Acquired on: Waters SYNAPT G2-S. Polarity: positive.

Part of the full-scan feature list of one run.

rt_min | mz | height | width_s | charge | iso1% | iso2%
8.82 | 268.103 | 5.4e2 | 24 | - | - | -
8.82 | 288.118 | 4.2e2 | 21 | - | - | -
8.82 | 382.170 | 3.7e2 | 6 | - | - | -
8.82 | 280.100 | 3.7e2 | 8 | - | - | -
8.82 | 247.091 | 3.6e2 | 11 | - | - | -
8.84 | 295.148 | 7.9e2 | 15 | - | - | -
8.84 | 278.124 | 7.9e2 | 6 | - | - | -
8.84 | 612.178 | 6.2e2 | 7 | - | - | -
8.84 | 379.181 | 6.0e2 | 7 | - | - | -
8.84 | 275.105 | 5.3e2 | 58 | - | - | -
8.84 | 533.217 | 4.8e2 | 5 | - | - | -
8.84 | 184.097 | 4.2e2 | 7 | - | - | -
8.84 | 253.118 | 4.2e2 | 9 | - | - | -
8.84 | 354.139 | 3.7e2 | 16 | - | - | -
8.86 | 231.098 | 1.0e3 | 7 | - | - | -
8.86 | 289.150 | 8.1e2 | 15 | - | - | -
8.86 | 322.148 | 4.6e2 | 9 | - | - | -
8.86 | 279.133 | 3.5e2 | 11 | - | - | -
8.86 | 522.202 | 3.5e2 | 12 | - | - | -
8.87 | 256.117 | 5.0e2 | 11 | - | - | -
8.87 | 515.140 | 3.7e2 | 6 | - | - | -
8.87 | 831.311 | 3.6e2 | 15 | - | - | -
8.90 | 325.112 | 1.4e3 | 16 | 1 | 15 | -
8.90 | 115.086 | 1.3e3 | 8 | - | - | -
8.90 | 151.983 | 9.7e2 | 9 | - | - | -
8.90 | 254.149 | 8.1e2 | 13 | - | - | -
8.90 | 254.076 | 6.6e2 | 5 | - | - | -
8.90 | 217.081 | 4.4e2 | 10 | - | - | -
8.90 | 253.092 | 4.0e2 | 6 | - | - | -
8.92 | 343.122 | 9.7e2 | 8 | - | - | -
8.92 | 145.049 | 6.1e2 | 12 | - | - | -
8.94 | 145.060 | 1.5e3 | 5 | - | - | -
8.94 | 158.092 | 1.5e3 | 7 | - | - | -
8.94 | 163.059 | 7.5e2 | 17 | - | - | -
8.94 | 236.150 | 6.9e2 | 12 | - | - | -
8.94 | 259.139 | 5.4e2 | 9 | - | - | -
8.94 | 374.128 | 4.9e2 | 10 | - | - | -
8.94 | 638.293 | 3.9e2 | 15 | - | - | -
8.95 | 213.048 | 6.4e2 | 6 | - | - | -
8.95 | 225.122 | 6.3e2 | 8 | - | - | -
8.95 | 273.143 | 5.1e2 | 5 | - | - | -
8.95 | 695.234 | 3.6e2 | 5 | - | - | -
8.95 | 331.146 | 3.5e2 | 17 | - | - | -
8.97 | 130.086 | 6.4e2 | 48 | - | - | -
8.97 | 225.086 | 6.2e2 | 6 | - | - | -
8.97 | 610.285 | 4.2e2 | 7 | 1 | 37 | -
8.97 | 275.136 | 4.0e2 | 4 | - | - | -
8.97 | 321.080 | 3.7e2 | 6 | - | - | -
8.99 | 274.102 | 7.6e2 | 6 | - | - | -
8.99 | 164.091 | 5.0e2 | 4 | - | - | -
9.00 | 248.112 | 7.4e2 | 5 | - | - | -
9.02 | 203.065 | 6.4e2 | 7 | - | - | -
9.02 | 130.049 | 5.6e2 | 8 | - | - | -
9.04 | 363.014 | 1.1e3 | 5 | - | - | -
9.04 | 459.473 | 8.7e2 | 7 | - | - | -
9.04 | 650.495 | 7.7e2 | 6 | 1 | 48 | -
9.04 | 836.235 | 6.7e2 | 23 | - | - | -
9.04 | 221.076 | 6.6e2 | 8 | - | - | -
9.04 | 827.943 | 5.2e2 | 7 | - | - | -
9.04 | 498.937 | 3.7e2 | 4 | - | - | -
9.06 | 248.021 | 1.6e3 | 6 | - | - | -
9.06 | 765.492 | 6.8e2 | 4 | - | - | -
9.06 | 133.027 | 6.7e2 | 6 | - | - | -
9.06 | 728.922 | 5.7e2 | 6 | - | - | -
9.06 | 836.243 | 5.2e2 | 10 | - | - | -
9.06 | 535.502 | 4.6e2 | 5 | 1 | 56 | -
9.06 | 613.929 | 4.0e2 | 5 | - | - | -
9.06 | 762.210 | 4.0e2 | 7 | - | - | -
9.06 | 597.957 | 3.7e2 | 6 | - | - | -
9.07 | 271.102 | 1.4e3 | 5 | 1 | 15 | -
9.07 | 332.155 | 9.8e2 | 5 | - | - | -
9.07 | 478.007 | 9.5e2 | 6 | - | - | -
9.07 | 253.092 | 4.2e2 | 7 | - | - | -
9.07 | 712.950 | 3.9e2 | 6 | - | - | -
9.14 | 374.128 | 7.2e2 | 4 | - | - | -
9.14 | 298.097 | 4.9e2 | 8 | - | - | -
9.14 | 260.086 | 4.2e2 | 7 | - | - | -
9.14 | 118.086 | 4.0e2 | 6 | - | - | -
9.17 | 239.138 | 1.2e3 | 7 | - | - | -
9.17 | 250.093 | 1.0e3 | 13 | - | - | -
9.17 | 136.061 | 9.8e2 | 7 | - | - | -
9.17 | 399.144 | 9.7e2 | 12 | - | - | -
9.17 | 206.044 | 6.7e2 | 9 | - | - | -
9.17 | 223.074 | 5.6e2 | 7 | - | - | -
9.17 | 255.104 | 4.6e2 | 9 | - | - | -
9.17 | 347.155 | 4.4e2 | 7 | - | - | -
9.17 | 246.078 | 3.8e2 | 6 | - | - | -
9.19 | 353.112 | 6.7e2 | 5 | - | - | -
9.20 | 611.179 | 5.3e2 | 8 | - | - | -
9.20 | 221.079 | 3.9e2 | 12 | - | - | -
9.22 | 248.021 | 1.6e3 | 9 | - | - | -
9.22 | 363.014 | 1.1e3 | 4 | - | - | -
9.22 | 650.497 | 8.3e2 | 3 | - | - | -
9.22 | 133.027 | 7.3e2 | 4 | - | - | -
9.22 | 594.995 | 5.3e2 | 4 | - | - | -
9.24 | 712.948 | 5.0e2 | 6 | - | - | -
9.26 | 130.050 | 5.9e2 | 9 | - | - | -
9.26 | 597.957 | 4.5e2 | 3 | - | - | -
9.27 | 279.685 | 7.1e2 | 21 | 2 | 48 | -
9.27 | 425.209 | 3.5e2 | 17 | - | - | -
9.29 | 192.050 | 7.6e2 | 6 | - | - | -
9.32 | 536.163 | 3.9e2 | 44 | - | - | -
9.32 | 810.378 | 3.8e2 | 5 | - | - | -
9.34 | 182.080 | 6.4e2 | 6 | - | - | -
9.36 | 319.160 | 1.5e3 | 11 | 1 | 14 | -
9.36 | 239.138 | 6.7e2 | 5 | - | - | -
9.36 | 260.086 | 4.5e2 | 4 | - | - | -
9.36 | 290.144 | 3.9e2 | 5 | - | - | -
9.38 | 180.101 | 5.5e2 | 13 | - | - | -
9.38 | 263.078 | 4.6e2 | 6 | - | - | -
9.39 | 134.027 | 6.9e2 | 9 | - | - | -
9.39 | 349.160 | 3.4e2 | 11 | - | - | -
9.41 | 426.138 | 9.1e2 | 5 | - | - | -
9.41 | 223.074 | 6.6e2 | 13 | - | - | -
9.41 | 236.090 | 5.2e2 | 5 | - | - | -
9.41 | 247.104 | 3.6e2 | 11 | - | - | -
9.44 | 347.155 | 1.2e3 | 5 | - | - | -
9.44 | 287.134 | 7.3e2 | 5 | - | - | -
9.44 | 687.206 | 4.3e2 | 7 | - | - | -
9.46 | 262.104 | 1.1e3 | 6 | - | - | -
9.46 | 255.133 | 9.8e2 | 15 | - | - | -
9.46 | 210.112 | 8.2e2 | 33 | - | - | -
9.46 | 362.153 | 6.1e2 | 7 | - | - | -
9.46 | 363.163 | 5.2e2 | 14 | - | - | -
9.46 | 458.127 | 3.5e2 | 6 | - | - | -
9.47 | 762.214 | 5.2e2 | 29 | - | - | -
9.47 | 406.171 | 3.6e2 | 6 | - | - | -
9.47 | 294.171 | 3.5e2 | 14 | - | - | -
9.47 | 319.148 | 3.5e2 | 6 | - | - | -
9.49 | 230.247 | 4.1e2 | 14 | - | - | -
9.49 | 533.216 | 4.0e2 | 12 | - | - | -
9.51 | 428.175 | 1.3e3 | 6 | 1 | 25 | -
9.51 | 180.087 | 9.8e2 | 6 | - | - | -
9.51 | 688.167 | 7.0e2 | 6 | 1 | 46 | -
9.51 | 290.086 | 6.8e2 | 10 | - | - | -
9.51 | 308.096 | 6.7e2 | 5 | - | - | -
9.51 | 410.164 | 6.1e2 | 5 | - | - | -
9.51 | 164.091 | 4.7e2 | 13 | - | - | -
9.53 | 358.112 | 8.7e2 | 4 | - | - | -
9.53 | 182.081 | 7.8e2 | 7 | - | - | -
9.53 | 672.191 | 6.9e2 | 7 | - | - | -
9.53 | 643.254 | 5.8e2 | 6 | - | - | -
9.53 | 745.269 | 5.4e2 | 9 | - | - | -
9.54 | 837.296 | 1.4e3 | 7 | 1 | 36 | 13
9.56 | 834.236 | 1.7e3 | 95 | - | - | -
9.56 | 186.022 | 1.1e3 | 5 | - | - | -
9.56 | 638.299 | 7.1e2 | 8 | - | - | -
9.56 | 810.372 | 6.7e2 | 8 | - | - | -
9.56 | 249.144 | 6.6e2 | 8 | - | - | -
9.56 | 226.179 | 3.8e2 | 9 | - | - | -
9.58 | 836.241 | 3.8e2 | 9 | - | - | -
9.59 | 255.105 | 6.0e2 | 30 | - | - | -
9.59 | 367.169 | 5.5e2 | 12 | - | - | -
9.59 | 275.105 | 3.9e2 | 22 | - | - | -
9.59 | 194.153 | 3.5e2 | 17 | - | - | -
9.61 | 268.104 | 9.1e2 | 4 | - | - | -
9.61 | 557.219 | 5.8e2 | 19 | 1 | 35 | -
9.61 | 230.248 | 4.6e2 | 17 | - | - | -
9.63 | 487.155 | 1.3e3 | 10 | - | - | -
9.63 | 124.087 | 1.0e3 | 8 | - | - | -
9.63 | 170.092 | 8.4e2 | 8 | - | - | -
9.63 | 267.133 | 7.7e2 | 30 | - | - | -
9.63 | 557.213 | 6.1e2 | 6 | 1 | 33 | -
9.63 | 194.117 | 4.2e2 | 7 | - | - | -
9.63 | 238.154 | 3.4e2 | 13 | - | - | -
9.65 | 385.145 | 1.3e3 | 10 | - | - | -
9.65 | 146.081 | 1.0e3 | 7 | - | - | -
9.65 | 375.097 | 8.7e2 | 7 | - | - | -
9.65 | 128.071 | 6.3e2 | 10 | - | - | -
9.65 | 130.122 | 5.9e2 | 6 | - | - | -
9.65 | 730.293 | 4.0e2 | 6 | - | - | -
9.65 | 281.090 | 4.0e2 | 7 | - | - | -
9.66 | 180.088 | 1.3e3 | 4 | - | - | -
9.66 | 289.150 | 9.2e2 | 8 | 1 | 28 | -
9.66 | 308.097 | 8.8e2 | 6 | - | - | -
9.66 | 831.305 | 6.0e2 | 12 | 1 | 34 | -
9.66 | 359.123 | 5.6e2 | 8 | - | - | -
9.66 | 745.264 | 5.6e2 | 11 | 1 | 49 | -
9.66 | 446.132 | 5.2e2 | 6 | - | - | -
9.66 | 244.166 | 5.1e2 | 9 | - | - | -
9.66 | 310.131 | 4.9e2 | 20 | - | - | -
9.66 | 815.328 | 4.4e2 | 14 | - | - | -
9.68 | 290.086 | 1.4e3 | 6 | - | - | -
9.68 | 688.166 | 1.3e3 | 5 | - | - | -
9.68 | 672.194 | 1.2e3 | 5 | - | - | -
9.68 | 526.124 | 1.1e3 | 7 | 1 | 30 | -
9.68 | 573.192 | 1.0e3 | 9 | - | - | -
9.68 | 402.096 | 5.2e2 | 7 | - | - | -
9.68 | 729.293 | 4.9e2 | 10 | - | - | -
9.68 | 224.139 | 4.6e2 | 5 | - | - | -
9.68 | 167.034 | 3.9e2 | 6 | - | - | -
9.68 | 365.190 | 3.8e2 | 13 | - | - | -
9.68 | 354.164 | 3.5e2 | 6 | - | - | -
9.68 | 564.081 | 3.5e2 | 5 | - | - | -
9.71 | 136.061 | 1.3e3 | 14 | - | - | -
9.71 | 659.227 | 7.9e2 | 11 | 1 | 45 | -
9.71 | 471.182 | 7.6e2 | 12 | - | - | -
9.71 | 223.143 | 6.8e2 | 7 | - | - | -
9.71 | 381.147 | 6.1e2 | 8 | - | - | -
9.71 | 199.107 | 5.6e2 | 5 | - | - | -
